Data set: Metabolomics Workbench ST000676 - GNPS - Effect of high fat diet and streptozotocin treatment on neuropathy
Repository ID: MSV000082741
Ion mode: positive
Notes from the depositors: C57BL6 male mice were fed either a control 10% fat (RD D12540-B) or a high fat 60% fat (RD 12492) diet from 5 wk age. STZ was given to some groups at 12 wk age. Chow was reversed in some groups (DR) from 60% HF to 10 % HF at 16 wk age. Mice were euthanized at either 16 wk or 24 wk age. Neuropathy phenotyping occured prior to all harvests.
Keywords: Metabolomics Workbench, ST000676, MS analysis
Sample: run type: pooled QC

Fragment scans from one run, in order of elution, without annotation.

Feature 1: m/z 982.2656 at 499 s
{"mz_array": [223.0634, 266.9984, 281.0513, 297.0829, 341.0177, 355.0709, 371.1020, 429.0894, 445.1208, 503.1094, 519.1395, 900.6849, 982.2635],
 "intensity_array": [1, 1, 3, 1, 3, 12, 16, 7, 12, 2, 2, 2, 100]}

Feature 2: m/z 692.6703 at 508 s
{"mz_array": [301.1409, 302.1461, 413.2674, 414.2709, 692.6700],
 "intensity_array": [27, 19, 60, 100, 30]}

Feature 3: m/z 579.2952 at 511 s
{"mz_array": [301.1413, 579.2939],
 "intensity_array": [100, 18]}

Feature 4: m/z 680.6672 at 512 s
{"mz_array": [59.0622, 369.3527, 381.2998, 383.3160, 407.3152, 435.3474, 463.3810, 491.4123, 495.2678, 519.4412, 547.4700, 551.3304, 575.5097, 603.5323, 604.6044, 607.3961, 663.4545, 680.6650],
 "intensity_array": [13, 2, 9, 9, 2, 2, 5, 3, 6, 3, 2, 7, 3, 2, 4, 11, 37, 100]}

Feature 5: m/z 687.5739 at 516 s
{"mz_array": [149.0232, 150.0271, 205.0878, 279.1591, 280.1634, 301.2179, 319.2282, 369.3529, 391.2848, 392.2888, 408.3172, 652.6193, 669.5760, 687.5718],
 "intensity_array": [7, 2, 2, 8, 5, 2, 9, 33, 14, 21, 2, 2, 1, 100]}

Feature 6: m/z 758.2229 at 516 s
{"mz_array": [147.0646, 184.0733, 207.0330, 221.0837, 266.9993, 281.0509, 295.1038, 326.9637, 341.0179, 355.0712, 415.0369, 429.0898, 503.1084, 758.2234],
 "intensity_array": [2, 2, 1, 3, 1, 16, 1, 1, 7, 5, 5, 10, 15, 100]}

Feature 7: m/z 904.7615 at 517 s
{"mz_array": [184.0725, 277.2137, 467.3788, 489.3574, 491.3731, 575.5016, 577.5107, 587.4679, 589.4863, 595.4779, 613.4800, 615.5053, 745.5982, 755.6157, 769.6282, 851.7161, 869.7240, 887.7260],
 "intensity_array": [30, 4, 4, 9, 8, 57, 5, 14, 28, 5, 66, 10, 42, 6, 7, 27, 100, 4]}

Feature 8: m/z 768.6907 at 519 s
{"mz_array": [88.1121, 184.0699, 282.2789, 369.3464, 389.2954, 389.3134, 495.4060, 523.4351, 551.5139, 579.5306, 627.5468, 667.2456, 670.6094, 686.5823, 686.6509, 706.6109, 733.6861, 768.6833],
 "intensity_array": [14, 4, 11, 2, 2, 4, 3, 3, 2, 5, 10, 1, 3, 3, 2, 2, 2, 100]}

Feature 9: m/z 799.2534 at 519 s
{"mz_array": [59.0632, 149.0217, 184.0713, 219.1782, 261.2224, 391.2856, 392.2903, 517.4125, 521.4575, 521.4807, 543.4175, 571.4777, 599.4734, 599.5206, 695.5558, 737.4316, 781.6624, 799.2501],
 "intensity_array": [8, 3, 6, 1, 1, 15, 14, 1, 5, 2, 2, 2, 2, 6, 2, 2, 2, 100]}

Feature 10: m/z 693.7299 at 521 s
{"mz_array": [88.1129, 301.1431, 302.1482, 337.2715, 338.2738, 340.2886, 413.2581, 413.2792, 414.2696, 415.2731, 579.5283, 606.6270, 630.6151, 648.6458, 658.5820, 675.6644, 676.5998, 693.7294],
 "intensity_array": [19, 20, 16, 5, 6, 9, 13, 9, 53, 57, 10, 15, 23, 5, 53, 15, 13, 100]}

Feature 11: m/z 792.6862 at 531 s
{"mz_array": [88.1124, 184.0769, 308.3011, 369.3502, 387.2986, 491.3642, 512.4464, 519.4202, 603.5250, 607.5587, 651.5296, 733.5071, 757.6268, 757.6497, 757.6777, 774.6492, 790.2078, 792.6896],
 "intensity_array": [13, 1, 2, 2, 1, 1, 1, 1, 1, 3, 4, 1, 1, 1, 1, 1, 2, 100]}

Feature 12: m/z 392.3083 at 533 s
{"mz_array": [149.0227, 150.0259, 167.0326, 168.0365, 279.1584, 280.1635],
 "intensity_array": [100, 50, 13, 7, 5, 8]}

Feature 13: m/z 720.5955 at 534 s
{"mz_array": [335.2249, 369.3515, 579.5355, 703.5722, 720.5990],
 "intensity_array": [10, 100, 20, 18, 92]}

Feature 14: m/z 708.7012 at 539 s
{"mz_array": [59.0627, 264.2673, 409.3315, 411.3466, 435.3474, 437.3637, 463.3773, 491.4090, 519.4418, 521.4556, 547.4758, 575.5015, 603.5333, 632.6360, 650.6507, 691.5912, 706.4474, 708.6945],
 "intensity_array": [19, 1, 8, 17, 14, 2, 3, 3, 2, 1, 3, 16, 3, 6, 2, 1, 1, 100]}

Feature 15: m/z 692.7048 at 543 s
{"mz_array": [59.0623, 301.1409, 302.1436, 413.2662, 414.2698, 657.5836, 692.7004],
 "intensity_array": [7, 32, 21, 63, 100, 5, 88]}

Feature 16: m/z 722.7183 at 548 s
{"mz_array": [59.0619, 369.3511, 423.3439, 425.3626, 449.3621, 451.3780, 463.3800, 477.3948, 505.4409, 561.4897, 575.5026, 607.5604, 635.6467, 646.6449, 704.6826, 705.5112, 705.6005, 722.7092],
 "intensity_array": [16, 9, 4, 17, 9, 5, 7, 4, 2, 8, 8, 3, 2, 4, 4, 4, 3, 100]}

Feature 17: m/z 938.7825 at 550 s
{"mz_array": [575.5058, 601.5182, 621.4895, 623.5069, 647.5068, 903.7471, 938.7751],
 "intensity_array": [12, 23, 4, 9, 8, 82, 100]}

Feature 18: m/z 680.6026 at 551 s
{"mz_array": [367.3388, 369.3519, 495.2658, 551.3298, 607.3923, 645.5630, 663.4567],
 "intensity_array": [10, 69, 16, 17, 25, 33, 100]}

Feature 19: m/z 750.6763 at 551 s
{"mz_array": [88.1117, 365.3228, 369.3571, 370.3537, 453.3766, 470.3590, 709.3640, 709.3896, 715.5851, 733.6034],
 "intensity_array": [100, 6, 10, 4, 6, 5, 11, 8, 12, 11]}

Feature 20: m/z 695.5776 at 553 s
{"mz_array": [327.2347, 369.3522, 580.5403, 695.5789],
 "intensity_array": [5, 39, 73, 100]}

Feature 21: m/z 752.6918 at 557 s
{"mz_array": [59.0616, 88.1124, 369.3552, 392.2983, 523.4940, 611.5419, 711.4036, 717.5783, 735.5002, 750.3146],
 "intensity_array": [16, 100, 7, 5, 5, 8, 9, 4, 4, 5]}

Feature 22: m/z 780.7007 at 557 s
{"mz_array": [88.1119, 102.1288, 475.3228, 507.4008, 521.4604, 523.4816, 549.4858, 551.5049, 577.5178, 640.6293, 679.5971, 679.6234, 745.6247, 763.6381],
 "intensity_array": [8, 5, 8, 4, 6, 14, 21, 12, 100, 19, 5, 8, 44, 9]}

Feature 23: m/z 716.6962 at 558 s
{"mz_array": [59.0628, 716.6939],
 "intensity_array": [21, 100]}

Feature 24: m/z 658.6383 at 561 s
{"mz_array": [360.3523, 640.6310, 658.6465],
 "intensity_array": [14, 100, 14]}

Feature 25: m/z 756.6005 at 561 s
{"mz_array": [337.2444, 397.2924, 688.5594, 696.5856, 756.6102],
 "intensity_array": [11, 2, 1, 27, 100]}

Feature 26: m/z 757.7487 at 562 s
{"mz_array": [100.1122, 184.0715, 282.2783, 337.2383, 337.2535, 338.2450, 367.2426, 389.2784, 417.3249, 669.5504, 689.5715, 697.5923, 697.6431, 739.5992, 757.7488],
 "intensity_array": [16, 14, 7, 22, 12, 22, 8, 5, 10, 7, 7, 100, 7, 7, 89]}

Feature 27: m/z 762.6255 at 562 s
{"mz_array": [463.3802, 465.3959, 467.4088, 489.3948, 491.4109, 493.4242, 517.4253, 519.4430, 545.4569, 547.4709, 573.4905, 575.5063, 601.5212, 680.6241, 702.6014, 727.6266, 745.6371],
 "intensity_array": [58, 100, 24, 18, 34, 4, 24, 16, 34, 13, 33, 18, 58, 76, 4, 5, 22]}

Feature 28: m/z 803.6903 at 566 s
{"mz_array": [59.0625, 413.2677, 743.4518, 803.6813],
 "intensity_array": [5, 100, 6, 93]}

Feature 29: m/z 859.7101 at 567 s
{"mz_array": [88.1123, 547.4724, 548.4764, 562.4436, 572.4821, 573.4820, 574.4948, 599.5028, 600.5056, 602.5274, 603.5303, 758.5578, 776.5443, 793.6422, 824.6837, 842.6725, 842.6982, 842.7359],
 "intensity_array": [55, 53, 100, 11, 13, 12, 41, 38, 89, 46, 11, 33, 10, 10, 10, 15, 25, 10]}

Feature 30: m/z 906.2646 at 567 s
{"mz_array": [207.0294, 221.0837, 281.0525, 295.1071, 341.0190, 355.0701, 429.0896, 578.5312, 603.5312, 604.5360, 623.4872, 624.4997, 649.5282, 650.5253, 870.7477, 871.7590, 889.7050, 906.2623],
 "intensity_array": [1, 2, 3, 1, 3, 9, 14, 1, 2, 1, 1, 1, 1, 1, 1, 2, 1, 100]}

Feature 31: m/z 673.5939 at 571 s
{"mz_array": [305.2483, 367.3351, 369.3496, 655.6436, 673.5989],
 "intensity_array": [7, 12, 98, 4, 100]}

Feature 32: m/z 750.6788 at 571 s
{"mz_array": [88.1129, 451.3778, 453.3982, 463.3847, 477.3988, 479.4109, 491.4160, 493.4248, 505.4236, 521.4565, 549.4876, 561.4955, 575.5116, 750.6770],
 "intensity_array": [18, 2, 3, 1, 3, 1, 1, 2, 1, 1, 5, 1, 2, 100]}

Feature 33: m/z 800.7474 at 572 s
{"mz_array": [184.0726, 264.2696, 479.4114, 502.4949, 518.5006, 520.5091, 522.5102, 543.4321, 546.5466, 561.5036, 599.4928, 718.6039, 782.6953, 782.7428, 783.6672, 800.7394],
 "intensity_array": [5, 17, 8, 18, 6, 11, 5, 7, 4, 6, 10, 69, 6, 100, 6, 87]}

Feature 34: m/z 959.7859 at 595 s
{"mz_array": [59.0621, 874.7012, 877.7117, 899.7092, 901.6918, 901.7266, 915.7131, 923.7112, 923.7388, 959.7918],
 "intensity_array": [4, 5, 1, 19, 1, 6, 1, 1, 1, 100]}

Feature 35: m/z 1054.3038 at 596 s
{"mz_array": [207.0324, 221.0842, 281.0514, 295.1041, 341.0193, 355.0704, 369.1217, 415.0371, 429.0895, 503.1084, 577.1284, 1037.2798, 1050.9294, 1054.3003],
 "intensity_array": [1, 5, 8, 2, 3, 17, 2, 2, 11, 10, 3, 4, 1, 100]}

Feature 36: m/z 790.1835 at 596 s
{"mz_array": [184.0689, 205.1548, 491.4135, 492.5171, 493.4254, 517.4272, 523.4654, 523.4909, 549.4929, 551.5018, 573.4824, 577.5277, 579.5459, 605.5695, 772.7902, 773.7145, 773.7576, 773.7910],
 "intensity_array": [11, 7, 29, 8, 32, 46, 13, 16, 7, 100, 10, 15, 6, 12, 9, 7, 7, 9]}

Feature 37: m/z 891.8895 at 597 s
{"mz_array": [88.1130, 576.5077, 577.5223, 578.5192, 579.5221, 580.5258, 591.5001, 592.4910, 602.5283, 603.5269, 604.5295, 605.5371, 617.5149, 618.5092, 823.6807, 874.7556, 874.7913, 891.8980],
 "intensity_array": [31, 15, 25, 33, 10, 14, 11, 10, 8, 26, 34, 10, 11, 16, 100, 30, 9, 31]}

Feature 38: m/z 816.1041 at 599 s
{"mz_array": [184.0744, 205.1552, 265.2546, 495.4204, 517.4374, 519.4404, 521.4479, 543.4417, 549.4949, 551.5004, 571.4692, 575.4984, 577.5221, 599.5125, 601.5120, 758.5634, 798.7793, 799.6754],
 "intensity_array": [23, 13, 6, 8, 14, 16, 8, 21, 27, 17, 9, 18, 100, 6, 5, 19, 8, 11]}

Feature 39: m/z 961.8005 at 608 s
{"mz_array": [59.0621, 876.7143, 879.7201, 901.7179, 903.7356, 926.8060, 944.8126, 961.8016],
 "intensity_array": [4, 4, 1, 12, 5, 1, 1, 100]}

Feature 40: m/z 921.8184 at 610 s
{"mz_array": [293.2263, 311.2371, 312.2405, 313.2739, 574.4884, 575.5040, 576.5073, 599.5034, 600.5073, 602.5245, 622.4955, 623.5057, 624.5083, 647.5046, 648.5081, 650.5225, 904.7513, 918.8297],
 "intensity_array": [4, 9, 6, 7, 5, 72, 100, 12, 21, 5, 6, 16, 32, 17, 40, 4, 45, 5]}

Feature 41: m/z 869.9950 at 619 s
{"mz_array": [88.1098, 233.1906, 237.2397, 549.4891, 551.5177, 571.4725, 572.4786, 573.4665, 573.4849, 573.5164, 575.4857, 575.5204, 580.5509, 597.4818, 599.4993, 603.5465, 782.5640, 853.7349],
 "intensity_array": [38, 45, 30, 51, 48, 31, 36, 39, 59, 39, 49, 30, 31, 84, 69, 48, 100, 76]}

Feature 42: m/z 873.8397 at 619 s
{"mz_array": [261.2221, 262.2252, 263.2372, 313.2752, 339.2902, 573.4885, 574.4918, 575.5031, 576.5059, 577.5191, 578.5222, 599.5037, 600.5073, 601.5209, 602.5219, 838.7399, 856.7495, 870.9883],
 "intensity_array": [13, 6, 8, 9, 7, 45, 65, 72, 97, 53, 73, 67, 97, 19, 39, 21, 100, 8]}

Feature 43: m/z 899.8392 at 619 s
{"mz_array": [261.2220, 263.2375, 339.2902, 575.5052, 576.5076, 598.4921, 599.5029, 600.5067, 601.5183, 602.5215, 603.5367, 604.5373, 625.5202, 626.5242, 628.5408, 864.7554, 882.7639, 896.9231],
 "intensity_array": [6, 7, 6, 7, 20, 8, 56, 76, 62, 86, 28, 42, 9, 23, 4, 19, 100, 8]}

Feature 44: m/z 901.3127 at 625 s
{"mz_array": [577.5145, 578.5219, 579.5273, 580.5287, 600.5075, 601.5193, 602.5245, 603.5365, 604.5390, 626.5247, 627.5217, 628.5332, 883.7711, 884.7793],
 "intensity_array": [12, 32, 37, 19, 7, 96, 100, 47, 51, 8, 13, 7, 12, 30]}

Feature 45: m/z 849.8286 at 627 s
{"mz_array": [263.2380, 548.4777, 549.4903, 550.4930, 551.5051, 552.5075, 575.5048, 576.5082, 577.5207, 578.5234, 603.5380, 604.5413, 832.7531],
 "intensity_array": [4, 7, 38, 58, 51, 71, 71, 100, 24, 43, 9, 24, 9]}

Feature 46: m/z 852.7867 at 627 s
{"mz_array": [549.4881, 550.4900, 551.4984, 552.5032, 553.5112, 554.5151, 555.5221, 575.5115, 576.5062, 577.5124, 578.5176, 579.5187, 580.5233, 581.5324, 606.5449, 817.7499, 849.7753, 852.7858],
 "intensity_array": [1, 3, 6, 9, 11, 10, 5, 2, 6, 15, 21, 16, 2, 2, 2, 1, 1, 100]}

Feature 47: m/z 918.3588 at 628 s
{"mz_array": [612.8868, 613.8926, 614.9006, 918.3544],
 "intensity_array": [32, 100, 43, 81]}

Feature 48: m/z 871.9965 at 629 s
{"mz_array": [537.5043, 551.5032, 571.4805, 573.4835, 574.4882, 575.5081, 576.5070, 577.5281, 598.4935, 599.5040, 600.4919, 601.5186, 626.5368, 784.5956, 854.7408, 854.8267, 855.7523, 855.7808],
 "intensity_array": [16, 22, 6, 34, 21, 100, 27, 33, 29, 87, 10, 17, 10, 7, 6, 7, 18, 9]}

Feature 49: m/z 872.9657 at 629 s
{"mz_array": [551.5073, 573.4888, 575.5048, 577.5215, 599.5016, 601.5231, 855.7506],
 "intensity_array": [13, 30, 100, 18, 77, 18, 29]}

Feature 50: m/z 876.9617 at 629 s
{"mz_array": [263.2379, 264.2411, 575.5049, 576.5082, 577.5125, 578.5232, 579.5267, 601.5216, 602.5244, 603.5272, 604.5393, 605.5439, 841.7590, 859.7703, 873.9979],
 "intensity_array": [5, 5, 42, 87, 100, 83, 86, 36, 90, 99, 12, 14, 8, 45, 6]}

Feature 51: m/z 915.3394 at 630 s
{"mz_array": [609.8699, 610.8752, 611.8817, 612.8874, 613.8934, 614.8973, 915.3375],
 "intensity_array": [8, 60, 65, 46, 20, 3, 100]}

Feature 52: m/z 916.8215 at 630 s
{"mz_array": [611.8806, 612.8862, 613.8932, 614.8967, 916.8239],
 "intensity_array": [39, 100, 71, 10, 23]}

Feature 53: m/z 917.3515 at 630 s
{"mz_array": [611.8818, 612.8860, 613.8931, 614.8970, 917.3489],
 "intensity_array": [20, 88, 69, 14, 100]}

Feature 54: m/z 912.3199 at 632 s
{"mz_array": [264.2678, 287.2376, 589.5254, 591.5366, 607.8564, 608.8635, 609.8695, 610.8760, 611.8796, 612.8878, 613.5202, 614.6210, 625.5215, 639.5420, 894.8696, 895.7734, 912.3193],
 "intensity_array": [7, 3, 3, 35, 18, 21, 20, 14, 12, 6, 9, 11, 9, 3, 58, 10, 100]}

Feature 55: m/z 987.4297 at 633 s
{"mz_array": [88.1127, 905.7615, 987.4236],
 "intensity_array": [9, 93, 100]}

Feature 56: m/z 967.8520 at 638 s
{"mz_array": [59.0628, 618.5345, 645.5695, 670.5963, 855.7468, 866.7838, 882.7617, 885.7637, 885.7814, 907.7513, 907.7950, 923.7263, 923.7617, 923.7913, 932.8688, 950.7977, 950.8456, 967.8514],
 "intensity_array": [4, 1, 1, 1, 1, 3, 23, 1, 3, 1, 2, 2, 2, 1, 1, 1, 1, 100]}

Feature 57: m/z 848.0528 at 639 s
{"mz_array": [547.4780, 548.4734, 548.5105, 549.4832, 549.4994, 550.4883, 550.5181, 551.5021, 551.5164, 573.4926, 574.4906, 575.5071, 576.5054, 576.5310, 577.5273, 601.5162, 602.5198, 760.5678],
 "intensity_array": [13, 23, 13, 13, 37, 18, 19, 17, 12, 11, 25, 100, 18, 8, 37, 8, 30, 42]}

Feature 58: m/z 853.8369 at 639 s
{"mz_array": [551.4997, 552.5068, 553.5112, 554.5154, 577.5245, 578.5239, 579.5287, 580.5320, 836.7751],
 "intensity_array": [14, 39, 57, 44, 10, 55, 100, 90, 5]}

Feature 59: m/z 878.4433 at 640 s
{"mz_array": [575.5071, 576.5095, 577.5194, 578.5237, 579.5267, 580.5396, 581.5430, 603.5374, 604.5403, 605.5434, 861.7867],
 "intensity_array": [6, 17, 61, 100, 72, 15, 12, 33, 79, 61, 9]}

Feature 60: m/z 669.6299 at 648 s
{"mz_array": [369.3505, 370.3560, 371.3594, 372.3633, 669.6304],
 "intensity_array": [25, 80, 100, 47, 76]}
